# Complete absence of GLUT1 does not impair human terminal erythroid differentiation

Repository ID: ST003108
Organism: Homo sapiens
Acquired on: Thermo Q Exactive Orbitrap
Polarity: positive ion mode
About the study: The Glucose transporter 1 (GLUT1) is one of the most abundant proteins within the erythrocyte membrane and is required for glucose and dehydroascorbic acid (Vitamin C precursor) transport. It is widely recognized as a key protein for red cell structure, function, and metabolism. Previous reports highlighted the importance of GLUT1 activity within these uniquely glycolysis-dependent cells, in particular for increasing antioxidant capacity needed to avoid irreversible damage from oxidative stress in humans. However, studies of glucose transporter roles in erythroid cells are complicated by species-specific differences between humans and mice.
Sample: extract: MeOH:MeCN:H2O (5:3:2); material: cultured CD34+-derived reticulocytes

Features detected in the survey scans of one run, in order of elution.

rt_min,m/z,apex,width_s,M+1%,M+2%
2.70,312.2587,1.6e4,4,-,-
2.70,732.6101,1.1e4,42,-,-
2.70,131.5336,1.0e4,32,-,-
2.70,542.3215,9.6e3,4,-,-
2.70,306.2999,8.8e3,8,-,-
2.70,111.5221,8.1e3,25,-,-
2.70,137.9641,7.0e3,18,-,-
2.70,98.9193,5.9e3,4,-,-
2.71,735.4435,4.4e4,2,-,-
2.71,730.4882,3.7e4,2,46,-
2.71,364.3052,1.6e4,2,-,-
2.71,420.4042,1.1e4,3,-,-
2.71,562.3498,1.0e4,5,-,-
2.71,241.2034,8.8e3,8,-,-
2.71,242.8474,8.6e3,22,-,-
2.71,148.9353,8.2e3,34,-,-
2.71,407.7553,7.3e3,14,-,-
2.71,815.6960,6.1e3,4,-,-
2.72,575.4778,3.7e4,4,35,-
2.72,438.2975,2.1e4,4,-,-
2.72,222.1124,1.2e4,37,-,-
2.72,327.3002,8.7e3,2,-,-
2.72,221.9938,8.1e3,11,-,-
2.72,773.5247,6.8e3,8,-,-
2.73,774.5987,1.5e4,38,49,-
2.73,597.4601,1.3e4,4,-,-
2.73,385.3454,9.6e3,3,-,-
2.73,775.6376,9.5e3,35,-,-
2.73,742.5719,7.8e3,8,-,-
2.73,828.5477,7.5e3,6,-,-
2.73,866.5409,6.5e3,8,-,-
2.74,182.9618,3.6e4,27,-,-
2.74,353.2659,2.0e4,2,-,-
2.74,806.5680,1.8e4,22,61,-
2.74,354.3362,1.3e4,2,-,-
2.74,813.5466,1.0e4,22,-,-
2.74,376.3184,1.0e4,2,-,-
2.74,810.6532,8.1e3,10,-,-
2.74,835.5998,8.1e3,11,-,-
2.74,185.1146,7.1e3,4,-,-
2.74,766.5706,7.1e3,4,-,-
2.74,856.5674,6.4e3,4,-,-
2.74,223.9882,1.1e5,34,-,-
2.74,110.5221,2.3e4,8,-,-
2.74,790.6206,9.8e3,32,-,-
2.74,769.5535,9.7e3,24,-,-
2.74,100.0398,9.4e3,16,-,-
2.74,799.6369,8.7e3,20,-,-
2.74,794.5628,7.7e3,8,-,-
2.74,821.6217,7.1e3,13,-,-
2.74,739.5078,7.1e3,4,-,-
2.74,720.5890,6.9e3,6,-,-
2.74,130.5334,6.2e3,7,-,-
2.75,81.0455,2.7e5,2,-,-
2.75,200.9722,1.3e4,28,-,-
2.75,107.0608,9.7e3,4,-,-
2.75,745.5914,8.4e3,41,-,-
2.75,795.5703,6.6e3,7,-,-
2.75,758.2204,6.3e3,4,-,-
2.76,256.2631,1.2e5,3,-,-
2.76,464.3132,2.8e4,6,28,-
2.76,170.0963,2.7e4,76,-,-
2.76,178.9905,1.9e4,32,-,-
2.76,368.4246,1.8e4,14,-,-
2.76,141.9833,1.6e4,61,-,-
2.76,486.2948,1.1e4,4,-,-
2.76,301.1406,8.0e3,8,-,-
2.76,140.9512,7.6e3,19,-,-
2.76,816.6446,6.7e3,4,-,-
2.76,177.1134,6.6e3,5,-,-
2.76,746.5678,5.9e3,6,-,-
2.76,172.1523,5.8e3,2,-,-
2.76,824.6459,5.7e3,9,-,-
2.77,538.5188,9.0e4,7,36,8
2.77,560.5007,8.7e4,7,39,9
2.77,520.5083,3.5e4,7,36,-
2.77,407.3515,3.2e4,4,36,-
2.77,393.3470,2.6e4,6,-,-
2.77,684.2019,1.8e4,21,-,-
2.77,343.1311,9.8e3,14,-,-
2.77,686.2019,9.6e3,11,-,-
2.77,429.2397,8.3e3,7,-,-
2.77,814.6256,6.6e3,11,-,-
2.77,601.4861,6.3e3,13,-,-
2.77,190.9667,6.0e3,8,-,-
2.77,859.5853,5.8e3,8,-,-
2.77,456.4154,5.3e3,4,-,-
2.78,792.5516,3.2e4,26,-,-
2.78,461.3230,2.8e4,3,-,-
2.78,433.3398,1.7e4,5,-,-
2.78,672.5242,6.9e3,2,-,-
2.78,703.5722,6.6e3,10,-,-
2.78,148.0967,6.0e3,8,-,-
2.79,656.4510,1.9e4,2,-,-
2.79,796.5802,8.6e3,11,-,-
2.79,191.1276,7.3e3,23,-,-
2.79,759.5711,6.9e3,8,-,-
2.79,664.4553,6.1e3,6,-,-
2.80,282.2787,4.0e4,3,-,-
2.80,628.4990,1.7e4,6,39,-
